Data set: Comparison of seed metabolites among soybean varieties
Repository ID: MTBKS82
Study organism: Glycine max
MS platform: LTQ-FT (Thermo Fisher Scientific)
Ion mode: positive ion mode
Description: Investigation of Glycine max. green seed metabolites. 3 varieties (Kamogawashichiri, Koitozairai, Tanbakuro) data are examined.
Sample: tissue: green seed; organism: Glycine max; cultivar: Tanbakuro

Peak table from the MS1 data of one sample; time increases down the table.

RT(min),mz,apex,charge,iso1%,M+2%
0.24,188.017,1.1e3,-,-,-
0.29,811.351,8.2e2,-,-,-
0.46,378.016,1.8e3,-,-,-
0.46,266.227,8.3e2,-,-,-
0.50,376.019,1.7e3,-,-,-
0.50,266.235,1.7e3,-,-,-
0.50,188.017,8.6e2,-,-,-
0.56,405.197,1.0e3,-,-,-
0.65,1102.580,8.0e2,-,-,-
0.69,1119.776,1.9e3,1,44,-
0.74,810.393,1.8e3,-,-,-
0.74,224.186,1.6e3,-,-,-
0.74,378.016,1.6e3,-,-,-
0.74,198.186,1.5e3,-,-,-
0.78,376.019,1.8e3,-,-,-
0.83,1121.738,1.0e3,-,-,-
0.87,1119.641,1.1e3,-,-,-
0.87,405.197,1.1e3,-,-,-
0.87,405.203,8.2e2,-,-,-
0.92,379.039,2.3e3,-,-,-
0.96,540.613,1.6e3,-,-,-
1.01,378.016,1.6e3,-,-,-
1.01,267.236,9.2e2,-,-,-
1.06,266.233,2.2e3,-,-,-
1.06,235.177,1.9e3,1,24,-
1.06,470.358,1.0e3,-,-,-
1.11,376.019,1.6e3,-,-,-
1.11,249.206,1.6e3,-,-,-
1.29,1119.777,1.3e3,-,-,-
1.29,810.898,1.0e3,-,-,-
1.34,376.019,1.4e3,-,-,-
1.34,235.186,1.2e3,-,-,-
1.59,224.186,1.1e3,-,-,-
1.73,249.206,1.1e3,-,-,-
1.88,376.019,1.2e3,-,-,-
2.18,266.233,1.1e3,-,-,-
2.33,324.207,8.9e2,-,-,-
2.64,376.019,1.2e3,-,-,-
2.64,249.206,1.2e3,-,-,-
2.74,540.947,1.9e3,-,-,-
2.74,810.395,1.2e3,-,-,-
2.79,377.041,1.1e3,-,-,-
2.84,611.288,7.8e2,-,-,-
2.90,380.032,5.2e3,-,-,-
2.90,436.343,1.1e3,-,-,-
2.90,392.287,8.8e2,-,-,-
2.95,1148.764,8.7e2,-,-,-
3.15,378.016,1.2e3,-,-,-
3.40,552.355,9.0e2,-,-,-
3.55,376.019,1.0e3,-,-,-
3.60,1119.695,1.2e3,-,-,-
3.67,811.375,8.4e2,-,-,-
3.72,436.343,1.1e3,-,-,-
3.77,266.233,8.1e2,-,-,-
3.87,249.206,1.2e3,-,-,-
3.87,376.018,1.1e3,-,-,-
3.97,378.016,1.1e3,-,-,-
4.02,249.206,1.0e3,-,-,-
4.07,376.019,1.1e3,-,-,-
4.07,541.281,1.1e3,-,-,-
4.07,324.207,1.1e3,-,-,-
4.18,381.036,1.1e3,-,-,-
4.23,551.352,2.0e3,-,-,-
4.23,377.042,9.8e2,-,-,-
4.33,198.185,8.2e2,-,-,-
4.38,436.343,1.1e3,-,-,-
4.55,551.854,1.7e3,-,-,-
4.55,811.920,1.7e3,-,-,-
4.60,376.019,1.1e3,-,-,-
4.65,1118.775,1.5e3,-,-,-
4.65,540.947,9.3e2,-,-,-
4.65,266.233,7.9e2,-,-,-
4.84,378.038,3.1e3,-,-,-
4.95,265.011,4.4e3,-,-,-
4.95,192.059,2.6e3,-,-,-
4.98,423.955,4.8e3,-,-,-
4.98,265.006,2.6e3,-,-,-
5.02,265.009,3.0e3,-,-,-
5.02,562.349,2.5e3,2,79,-
5.02,169.046,2.4e3,-,-,-
5.05,241.999,4.5e3,-,-,-
5.05,192.057,3.2e3,-,-,-
5.05,265.019,2.5e3,-,-,-
5.05,562.315,2.2e3,-,-,-
5.08,562.860,2.0e3,-,-,-
5.19,1118.728,2.6e3,-,-,-
5.23,1101.744,1.7e3,-,-,-
5.23,1101.784,1.6e3,-,-,-
5.28,391.285,4.5e3,-,-,-
5.28,551.352,2.4e3,-,-,-
5.33,1101.612,1.1e3,-,-,-
5.38,811.419,2.3e3,-,-,-
5.38,379.039,1.2e3,-,-,-
5.38,378.015,1.2e3,-,-,-
5.38,378.019,8.0e2,-,-,-
5.42,235.181,4.4e3,-,-,-
5.47,1140.703,3.6e3,-,-,-
5.47,287.162,3.4e3,-,-,-
5.51,429.240,2.5e3,-,-,-
5.59,1139.521,1.7e3,-,-,-
